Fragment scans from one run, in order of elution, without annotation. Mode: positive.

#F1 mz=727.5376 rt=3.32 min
309.2094 = 19
323.2252 = 13
327.2220 = 2
341.2363 = 2
383.2475 = 8
401.2660 = 1
442.0015 = 1
443.2676 = 21
607.4942 = 16
625.4926 = 2
649.5221 = 1
667.5143 = 100
668.5132 = 3
685.5298 = 1
727.5435 = 4

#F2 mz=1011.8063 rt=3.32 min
309.2090 = 4
327.2248 = 1
383.2438 = 1
401.2605 = 2
443.2694 = 2
635.4791 = 3
635.4975 = 1
653.5178 = 3
667.5170 = 100
685.5169 = 1
727.3097 = 1
727.4597 = 1
727.5392 = 10
951.6879 = 1
951.7540 = 2
951.8126 = 2
1011.7991 = 68

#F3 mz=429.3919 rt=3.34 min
59.0639 = 14
59.0715 = 11
81.0729 = 6
116.9660 = 9
195.0356 = 65
217.0132 = 7
271.1450 = 11
281.2516 = 35
309.2591 = 17
310.9834 = 25
353.0339 = 9
369.0925 = 6
369.2641 = 5
371.0495 = 100
371.0787 = 23
376.3606 = 9
383.3260 = 34
383.3541 = 26
394.3710 = 26
411.2945 = 10
411.4205 = 20
412.3356 = 46

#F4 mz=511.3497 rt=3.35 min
59.0630 = 41
125.1145 = 5
184.0770 = 24
195.0486 = 11
214.9567 = 3
217.0159 = 17
304.8730 = 4
317.1981 = 8
331.2248 = 7
368.2878 = 10
390.9680 = 53
390.9919 = 33
450.9941 = 5
451.0087 = 16
451.2781 = 10
455.1283 = 7
455.1434 = 5
511.3480 = 100

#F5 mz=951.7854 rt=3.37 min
195.0363 = 10
253.0802 = 3
309.2044 = 20
323.2213 = 9
607.4741 = 13
607.4905 = 10
607.5140 = 3
609.3730 = 8
667.5159 = 100
667.5538 = 10
757.4366 = 25
891.5786 = 3
951.7894 = 45

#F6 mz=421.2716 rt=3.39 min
59.0617 = 18
88.0749 = 6
112.9998 = 45
116.9696 = 2
147.1163 = 10
169.0278 = 100
195.0342 = 11
214.9550 = 23
256.9668 = 33
257.0007 = 46
300.9912 = 10
301.0022 = 10
314.0019 = 26
338.9458 = 4
338.9789 = 11
356.9845 = 15
361.0117 = 15
403.3510 = 4
421.2701 = 82

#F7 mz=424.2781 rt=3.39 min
89.0601 = 3
96.9924 = 11
133.0798 = 6
133.0917 = 3
149.0243 = 3
150.0261 = 1
153.0098 = 6
222.1247 = 20
237.1477 = 73
239.1518 = 34
266.1460 = 16
323.2285 = 100
325.2879 = 4
341.2386 = 7
341.2570 = 2
364.2151 = 5
383.2476 = 38
389.3228 = 2
389.3500 = 24
407.3368 = 36
424.2809 = 90

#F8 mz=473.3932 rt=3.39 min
88.0768 = 69
116.9685 = 15
171.0992 = 4
195.0360 = 47
201.0468 = 3
237.0844 = 8
279.0978 = 43
353.2280 = 13
390.9703 = 6
473.3981 = 100

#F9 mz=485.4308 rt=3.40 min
55.0596 = 2
83.0878 = 6
100.1141 = 55
324.2262 = 4
326.2718 = 4
341.2531 = 1
382.3728 = 2
427.0391 = 2
432.3885 = 2
485.4279 = 100

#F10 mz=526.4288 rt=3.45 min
89.0621 = 6
133.0859 = 10
177.1138 = 7
184.0725 = 2
185.0791 = 1
239.1469 = 2
283.1819 = 1
286.3441 = 1
327.2009 = 31
365.1592 = 1
406.2381 = 3
449.3346 = 1
466.2014 = 1
472.4201 = 1
491.3674 = 1
491.4566 = 1
508.3509 = 2
508.3924 = 1
508.4126 = 1
509.4103 = 17
526.4286 = 100

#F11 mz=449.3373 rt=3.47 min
59.0623 = 93
100.1134 = 9
147.1187 = 5
195.0330 = 39
238.9963 = 27
328.9312 = 8
356.0687 = 8
367.2863 = 33
393.0768 = 9
449.3399 = 100

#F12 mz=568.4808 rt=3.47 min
123.1148 = 4
137.1352 = 2
165.1345 = 3
179.1414 = 3
265.2079 = 2
265.2232 = 2
279.2350 = 13
327.1930 = 3
433.3599 = 4
479.4254 = 9
487.4376 = 10
487.4722 = 3
495.0970 = 5
497.4305 = 22
497.4503 = 3
508.2454 = 3
515.4412 = 27
533.4589 = 100
533.5065 = 2
550.4111 = 5
551.4531 = 51
568.4802 = 85

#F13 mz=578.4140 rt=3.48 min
104.1083 = 2
166.0699 = 1
184.0695 = 11
195.0410 = 1
279.2330 = 1
392.3538 = 1
392.3762 = 2
435.3357 = 2
436.3359 = 2
450.3514 = 1
560.3843 = 1
560.4131 = 6
560.4551 = 2
560.4752 = 15
578.4164 = 100

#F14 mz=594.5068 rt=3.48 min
137.1334 = 2
149.1288 = 2
279.2307 = 16
293.2480 = 3
305.2480 = 3
391.3582 = 2
399.3383 = 4
405.3713 = 10
411.3160 = 2
419.3790 = 6
423.3644 = 2
427.3551 = 2
435.3344 = 2
435.3448 = 2
477.3915 = 9
513.4536 = 3
523.4531 = 9
523.4785 = 2
541.4603 = 12
559.4670 = 100
577.4833 = 58
594.5057 = 9

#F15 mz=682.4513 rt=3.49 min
59.0626 = 10
133.0940 = 1
165.0323 = 1
195.0280 = 2
241.0593 = 2
353.1708 = 2
353.1871 = 2
581.2792 = 11
609.3990 = 3
635.3020 = 1
637.2974 = 1
637.3445 = 31
637.3954 = 1
665.4548 = 11
682.4507 = 100

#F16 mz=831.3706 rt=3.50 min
116.9696 = 2
134.9794 = 2
195.0350 = 20
217.0159 = 1
581.2688 = 2
581.2971 = 1
618.0093 = 1
618.9849 = 2
619.0093 = 1
619.0212 = 2
636.9982 = 1
637.2996 = 1
637.3366 = 21
637.4257 = 1
769.4234 = 1
771.3702 = 1
771.4428 = 2
813.0219 = 2
813.5716 = 1
813.6038 = 1
831.3654 = 100

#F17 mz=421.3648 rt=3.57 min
59.0620 = 12
198.9552 = 13
240.9857 = 11
256.9673 = 24
257.0014 = 100
271.0500 = 9
272.9493 = 8
275.0135 = 27
300.9906 = 16
313.0075 = 9
319.0058 = 8
321.1563 = 8
326.0350 = 15
338.9659 = 25
368.3310 = 20
376.2485 = 22
386.3388 = 46
403.2673 = 8
403.3564 = 52
404.1521 = 9
404.3473 = 29
421.3651 = 100

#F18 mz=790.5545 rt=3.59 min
59.0639 = 1
184.0734 = 16
195.0320 = 1
605.5300 = 1
605.5490 = 1
772.5477 = 19
790.5548 = 100

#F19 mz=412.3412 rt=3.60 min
100.1136 = 12
148.8911 = 7
150.0293 = 5
151.0232 = 3
195.0396 = 3
217.0210 = 14
218.0238 = 12
227.2009 = 71
232.9834 = 27
250.9926 = 6
292.9891 = 5
293.0006 = 30
293.0198 = 4
300.2522 = 100
310.9939 = 8
352.0338 = 20
352.0562 = 14
356.2391 = 4
377.3414 = 4
395.2160 = 3
395.3984 = 6
412.3433 = 13

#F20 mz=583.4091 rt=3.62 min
59.0627 = 2
116.9682 = 11
125.0958 = 3
134.9740 = 2
145.0976 = 2
152.9885 = 2
183.1234 = 2
195.0350 = 100
197.1378 = 2
199.1538 = 2
219.1713 = 2
237.0910 = 2
297.1418 = 2
299.2145 = 2
329.0057 = 6
371.0546 = 85
389.0658 = 40
443.2788 = 2
529.4924 = 2
565.0814 = 18
565.3992 = 3
583.4091 = 30

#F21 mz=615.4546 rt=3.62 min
133.0831 = 3
177.1089 = 3
245.2260 = 2
246.2260 = 3
263.2340 = 4
264.2440 = 6
281.2461 = 14
282.2492 = 13
299.2560 = 4
300.2632 = 7
317.2716 = 10
318.2734 = 6
319.2154 = 4
534.4943 = 2
562.4935 = 7
580.4891 = 4
597.4808 = 2
598.4566 = 2
598.5153 = 10
606.9387 = 7
613.5259 = 2
615.4535 = 100

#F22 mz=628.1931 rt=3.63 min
73.0493 = 3
133.0863 = 3
195.0401 = 4
207.0332 = 10
223.0605 = 26
266.9957 = 16
281.0473 = 26
297.0895 = 4
341.0175 = 13
341.0340 = 5
355.0695 = 78
371.1013 = 100
371.1336 = 3
415.2482 = 7
429.0677 = 7
429.0927 = 8
435.3966 = 11
445.1101 = 19
445.1320 = 12
569.3787 = 4
611.4650 = 3
628.2002 = 42

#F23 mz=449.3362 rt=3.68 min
59.0626 = 82
116.9672 = 3
135.1178 = 2
153.1284 = 6
171.1017 = 1
195.0361 = 5
238.9546 = 4
255.0042 = 3
279.2326 = 18
282.9450 = 1
297.2433 = 3
368.3567 = 1
387.0853 = 1
431.3469 = 2
431.3790 = 3
449.3397 = 100

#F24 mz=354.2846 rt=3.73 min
59.0517 = 16
59.0602 = 2
83.0848 = 3
87.0455 = 3
89.0611 = 8
101.0971 = 6
103.0728 = 10
103.0790 = 51
128.9488 = 15
148.8915 = 10
175.1330 = 68
232.9915 = 13
233.9827 = 83
293.0006 = 5
319.2671 = 26
337.3033 = 39
354.2889 = 100

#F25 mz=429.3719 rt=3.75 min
59.0619 = 10
116.9675 = 18
148.1198 = 7
165.0906 = 30
195.0367 = 52
235.0706 = 11
264.9464 = 8
308.9632 = 4
311.0120 = 11
325.0031 = 8
329.0087 = 6
352.2800 = 8
353.0584 = 12
358.3526 = 6
369.1257 = 4
371.0565 = 100
376.3695 = 7
383.3212 = 21
383.3494 = 11
394.3600 = 10
394.3815 = 16
412.3813 = 19

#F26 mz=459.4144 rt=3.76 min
59.0630 = 100
195.0333 = 3
232.9818 = 6
239.0209 = 10
250.9710 = 10
256.9659 = 7
276.9291 = 7
325.2283 = 15
338.2487 = 12
338.9616 = 8
371.1847 = 12
385.2000 = 4
398.1442 = 8
398.9895 = 8
441.3650 = 4

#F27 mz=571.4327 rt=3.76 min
133.0867 = 9
195.0419 = 11
371.2424 = 6
372.2350 = 20
390.9760 = 6
433.3429 = 27
433.3568 = 8
451.3181 = 10
451.3356 = 19
451.3540 = 53
455.1335 = 6
469.3553 = 54
508.4722 = 9
511.1852 = 11
511.3631 = 13
518.4674 = 11
536.4720 = 5
552.7153 = 5
554.4270 = 7
554.4653 = 6
562.9133 = 9
571.4322 = 100

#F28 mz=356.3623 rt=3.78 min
55.0599 = 1
57.0719 = 3
59.0628 = 100
100.1141 = 2
116.9739 = 4
149.1334 = 2
161.0931 = 10
165.0927 = 1
194.9163 = 2
195.0435 = 3
227.1404 = 3
243.1156 = 4
249.1844 = 13
253.1481 = 6
296.2957 = 3
298.3185 = 14
321.1705 = 3
321.2451 = 2
339.2636 = 2
339.3239 = 8
339.3338 = 5
356.3620 = 55

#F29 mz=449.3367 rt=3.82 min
59.0621 = 62
151.1377 = 1
195.0324 = 4
195.0494 = 1
432.3353 = 4
449.3416 = 100

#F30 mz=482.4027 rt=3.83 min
59.0624 = 4
71.0857 = 2
85.0277 = 3
89.0552 = 3
89.0645 = 3
112.9999 = 6
133.0856 = 14
168.0847 = 3
169.0210 = 1
169.0340 = 5
177.1155 = 1
283.1770 = 47
328.2881 = 11
422.2758 = 9
441.3393 = 6
447.3950 = 13
464.3275 = 6
465.3659 = 12
465.3824 = 4
465.4048 = 6
482.4021 = 100

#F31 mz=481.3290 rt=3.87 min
59.0633 = 5
167.0749 = 7
169.0254 = 12
195.0351 = 14
257.0058 = 9
282.0510 = 6
300.9827 = 4
300.9968 = 4
315.0251 = 4
327.2895 = 100
338.9669 = 11
356.0768 = 8
372.1027 = 6
420.9694 = 7
421.0750 = 5
421.2711 = 15
428.3582 = 5
446.3457 = 4
446.3727 = 10
463.3255 = 8
464.3837 = 4
481.3309 = 27

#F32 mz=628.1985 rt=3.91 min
147.0669 = 3
207.0348 = 5
223.0637 = 24
266.9980 = 24
281.0509 = 26
285.0125 = 3
297.0886 = 12
341.0115 = 9
341.0288 = 6
355.0723 = 100
359.0437 = 3
371.1010 = 95
415.2705 = 3
429.0880 = 16
439.3424 = 3
445.1075 = 5
445.1274 = 21
565.8810 = 2
566.3679 = 2
593.1493 = 6
593.1707 = 6
628.1976 = 52

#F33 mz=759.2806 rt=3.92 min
59.0617 = 8
184.0727 = 13
195.0392 = 1
219.1835 = 1
281.0343 = 1
329.0017 = 2
371.0562 = 17
430.1000 = 3
504.0985 = 1
564.4450 = 1
565.0742 = 5
565.1057 = 1
653.3870 = 2
697.2771 = 2
697.3572 = 2
699.2555 = 5
699.4067 = 2
701.4180 = 2
724.5253 = 2
756.8686 = 1
759.2777 = 100

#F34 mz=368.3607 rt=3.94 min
59.0635 = 100
60.0674 = 9
101.0566 = 9
116.9671 = 10
140.1096 = 11
149.0235 = 64
161.8404 = 9
279.9464 = 8
307.9640 = 23
307.9810 = 20
307.9879 = 13
309.0543 = 16
310.0436 = 16
310.3097 = 13
315.2731 = 16
323.9906 = 8
333.2737 = 12
351.1576 = 17
351.2298 = 36
351.2396 = 17
351.3077 = 13
368.3629 = 59

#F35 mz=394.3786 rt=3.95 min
59.0628 = 100
89.0605 = 2
133.0932 = 2
148.8933 = 3
149.0210 = 2
150.0213 = 1
151.0297 = 2
195.0381 = 1
195.1225 = 12
232.9832 = 21
250.9919 = 5
293.0028 = 22
311.0130 = 3
332.0318 = 2
334.0316 = 1
353.0715 = 2
359.2901 = 5
377.2571 = 16
377.2782 = 3
377.3267 = 8
394.3777 = 47

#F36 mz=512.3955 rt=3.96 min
125.1273 = 7
133.0923 = 6
327.2006 = 12
333.2995 = 10
363.3169 = 8
379.3517 = 13
379.3685 = 9
389.3486 = 7
391.9665 = 11
403.3434 = 7
407.3513 = 12
417.3371 = 7
421.3692 = 58
421.3960 = 8
431.3543 = 7
449.3700 = 32
467.3780 = 33
477.3643 = 38
477.3921 = 12
494.3906 = 7
495.3655 = 61
512.3975 = 100

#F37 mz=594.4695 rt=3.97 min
81.0694 = 4
95.0858 = 3
123.1167 = 4
137.1316 = 3
151.1440 = 5
184.0739 = 5
191.1483 = 4
209.1549 = 5
261.2211 = 5
277.2224 = 6
279.2303 = 100
297.2407 = 3
405.3637 = 5
405.3877 = 4
457.0092 = 3
463.3682 = 3
523.4489 = 8
541.4661 = 17
559.4698 = 91
577.4560 = 3
577.4818 = 33
594.4642 = 26

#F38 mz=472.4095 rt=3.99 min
57.0702 = 2
59.0630 = 36
72.0881 = 1
119.0860 = 1
121.0973 = 1
196.0451 = 4
287.8817 = 2
325.2901 = 1
326.0109 = 1
365.1109 = 2
391.3761 = 4
391.3933 = 11
409.4052 = 14
412.0367 = 6
413.2667 = 16
430.2207 = 2
437.2705 = 1
437.3443 = 3
437.3692 = 4
437.3865 = 8
437.4129 = 3
472.4060 = 100

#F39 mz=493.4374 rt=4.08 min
59.0609 = 58
59.0722 = 14
108.0365 = 15
195.0360 = 46
217.0193 = 70
238.9935 = 9
251.0475 = 34
252.0480 = 17
307.1061 = 19
308.1149 = 27
355.2677 = 20
364.1724 = 41
364.1967 = 25
412.0979 = 14
419.2323 = 44
420.2449 = 85
433.0135 = 15
433.0353 = 44
476.2530 = 31
476.2870 = 57
476.3052 = 81
493.4435 = 100

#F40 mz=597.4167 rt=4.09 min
219.1748 = 4
245.2184 = 2
263.2375 = 3
264.2373 = 2
281.2413 = 3
297.2283 = 1
308.2660 = 3
317.1629 = 2
317.1785 = 12
319.1956 = 5
508.4492 = 1
516.4683 = 1
516.4843 = 2
526.4656 = 5
534.4861 = 4
544.4590 = 2
544.4753 = 11
561.4885 = 3
562.4885 = 64
579.4172 = 1
580.5004 = 20
597.4203 = 100

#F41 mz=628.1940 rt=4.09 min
73.0462 = 2
147.0630 = 2
207.0338 = 6
223.0637 = 25
241.0688 = 3
265.0214 = 3
266.9979 = 19
281.0516 = 21
285.0113 = 3
297.0837 = 11
339.0532 = 2
341.0168 = 13
355.0693 = 88
371.1021 = 100
389.1168 = 5
415.0492 = 4
415.2613 = 3
429.0857 = 9
445.1224 = 25
593.1446 = 4
593.1698 = 3
628.2002 = 46

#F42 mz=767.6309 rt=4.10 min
59.0526 = 2
117.0911 = 5
175.1325 = 8
233.1759 = 7
291.2172 = 5
425.3066 = 1
481.8113 = 2
483.3521 = 100
748.2362 = 1
750.6109 = 34
767.6321 = 50

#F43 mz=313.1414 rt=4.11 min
59.0669 = 6
91.0555 = 93
106.0756 = 3
118.0918 = 7
149.0221 = 100
165.1319 = 2
205.0848 = 30
239.0706 = 5
295.2377 = 3

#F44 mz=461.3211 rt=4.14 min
59.0632 = 2
175.1182 = 8
195.0303 = 8
271.2614 = 11
280.9225 = 14
338.8735 = 9
340.9817 = 6
383.3431 = 6
400.9712 = 10
417.3171 = 21
417.3430 = 29
419.3522 = 7
443.3547 = 20
461.3191 = 100

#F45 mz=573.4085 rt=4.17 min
59.0636 = 51
116.9657 = 7
195.0364 = 100
217.0186 = 8
237.0845 = 22
295.2210 = 23
301.2176 = 17
321.2291 = 6
413.2674 = 23
436.4110 = 7
453.1754 = 10
492.4821 = 10
513.1880 = 10
513.3524 = 15
520.4519 = 23
537.9672 = 10
538.4727 = 16
538.5025 = 8
555.4130 = 5
555.4396 = 5
555.4911 = 8
556.4113 = 5

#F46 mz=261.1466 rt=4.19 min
54.9876 = 5
98.9754 = 100
99.9798 = 23
116.9159 = 5
116.9921 = 6
139.9966 = 28
140.0090 = 6
140.9829 = 2
141.0030 = 20
141.0114 = 3
141.0516 = 3
142.0414 = 5
158.9934 = 26
159.0320 = 15
160.0013 = 2
160.0088 = 5
160.0354 = 13
178.0126 = 6
200.0222 = 2
201.0394 = 6
201.0567 = 14

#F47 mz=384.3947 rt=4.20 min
59.0633 = 100
82.0761 = 8
95.0943 = 15
103.0736 = 4
149.0189 = 5
175.1376 = 23
188.1498 = 3
190.1656 = 6
237.0742 = 13
285.0435 = 11
323.9907 = 15
324.2194 = 29
349.2166 = 8
367.1538 = 16
367.1903 = 12
367.2245 = 58

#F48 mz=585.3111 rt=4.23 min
116.9693 = 7
133.0931 = 2
134.9796 = 2
195.0348 = 100
211.0473 = 1
371.2279 = 3
372.0533 = 3
373.0558 = 2
465.3632 = 2
505.3669 = 1
524.9816 = 2
525.3607 = 3
567.1068 = 2
567.4485 = 2
585.3129 = 15

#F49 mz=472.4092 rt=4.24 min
59.0628 = 43
293.2877 = 2
391.3813 = 3
406.7352 = 2
409.4027 = 3
409.4180 = 2
413.2711 = 6
437.3991 = 1
472.4069 = 100

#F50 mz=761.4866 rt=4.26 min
179.1059 = 3
179.1112 = 3
184.0744 = 9
185.0710 = 4
219.1757 = 95
219.1975 = 3
221.1767 = 2
283.0485 = 1
617.4602 = 2
618.4302 = 5
619.3817 = 3
619.3980 = 1
619.4205 = 3
688.4224 = 1
701.2980 = 1
701.3824 = 15
701.4163 = 17
744.4291 = 1
744.4622 = 9
744.4907 = 3
744.5621 = 9
761.4792 = 100

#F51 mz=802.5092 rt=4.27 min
59.0608 = 5
59.0717 = 1
184.0707 = 7
195.0289 = 3
299.2018 = 10
299.2282 = 2
327.1934 = 65
345.2086 = 6
345.2299 = 1
441.2788 = 2
485.1990 = 4
503.2226 = 5
739.4508 = 3
758.3716 = 5
767.4288 = 4
767.4733 = 28
784.5858 = 2
785.4795 = 99
802.5140 = 100

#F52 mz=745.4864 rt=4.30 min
163.1117 = 4
203.1428 = 2
219.1746 = 100
672.4001 = 3
728.4643 = 13
745.4843 = 92

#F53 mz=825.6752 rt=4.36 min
59.0520 = 2
117.0896 = 4
175.1333 = 8
184.0751 = 2
233.1738 = 6
291.2182 = 5
349.2585 = 3
407.2989 = 1
541.3932 = 100
807.5471 = 2
808.6448 = 38
825.6711 = 66

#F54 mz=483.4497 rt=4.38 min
59.0620 = 46
89.0606 = 14
111.1317 = 4
133.0853 = 18
149.0249 = 2
214.9929 = 15
256.9968 = 3
270.2811 = 5
283.0648 = 6
283.1674 = 63
283.1875 = 14
284.0451 = 3
284.1785 = 35
374.1063 = 6
406.2480 = 7
423.1797 = 3
466.3867 = 100
483.4561 = 65

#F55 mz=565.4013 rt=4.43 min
116.9678 = 3
133.1011 = 1
192.9050 = 1
195.0362 = 25
209.1352 = 2
237.0765 = 1
257.1916 = 1
268.9484 = 3
283.2031 = 2
294.9981 = 2
295.2057 = 2
310.9978 = 5
329.0085 = 14
353.0451 = 3
361.2508 = 3
371.0544 = 100
371.2391 = 1
401.2910 = 1
419.2861 = 1
427.3013 = 4
548.4799 = 1
565.4080 = 35

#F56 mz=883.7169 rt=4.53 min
59.0524 = 1
117.0914 = 3
175.1324 = 8
233.1759 = 7
291.2173 = 5
349.2568 = 3
407.2998 = 3
597.5184 = 1
599.4354 = 100
695.5137 = 2
866.6882 = 38
880.9276 = 1
883.7167 = 84

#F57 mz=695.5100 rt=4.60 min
59.0623 = 2
146.9824 = 1
217.0182 = 1
338.3516 = 1
490.4589 = 1
512.4407 = 24
580.5380 = 23
597.4118 = 1
636.4360 = 24
678.4995 = 1
693.2896 = 1
695.5060 = 100

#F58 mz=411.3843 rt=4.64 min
57.0739 = 2
67.0566 = 3
81.0781 = 1
85.1060 = 1
109.1017 = 33
127.1121 = 7
149.0269 = 4
149.1291 = 1
217.0178 = 100
217.0995 = 2
232.9873 = 1
267.2609 = 2
267.2779 = 3
279.1499 = 2
375.3605 = 2
393.3636 = 3
393.3788 = 3
393.4098 = 3
394.2270 = 2
394.2556 = 1
394.3228 = 1
411.3890 = 49

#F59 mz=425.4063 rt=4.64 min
59.0625 = 2
70.0694 = 7
88.0769 = 100
172.9805 = 2
425.4014 = 35

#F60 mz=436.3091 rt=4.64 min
71.0839 = 1
85.1025 = 2
98.9753 = 3
127.1510 = 1
149.0232 = 7
153.0520 = 3
275.1616 = 3
293.1659 = 2
315.9919 = 3
338.2545 = 2
356.9040 = 2
374.2644 = 2
374.2740 = 3
376.2915 = 44
380.2957 = 3
392.2908 = 2
394.2957 = 7
418.1636 = 2
419.1617 = 28
419.3186 = 20
419.3491 = 1
436.3124 = 100

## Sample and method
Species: Homo sapiens
Treatment: electroconvulsive therapy
Method: QTOF positive mode
Time: about 3 weeks, before tenth ECT
Clinical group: treatment-resistant depression
Material: blood plasma
Dataset: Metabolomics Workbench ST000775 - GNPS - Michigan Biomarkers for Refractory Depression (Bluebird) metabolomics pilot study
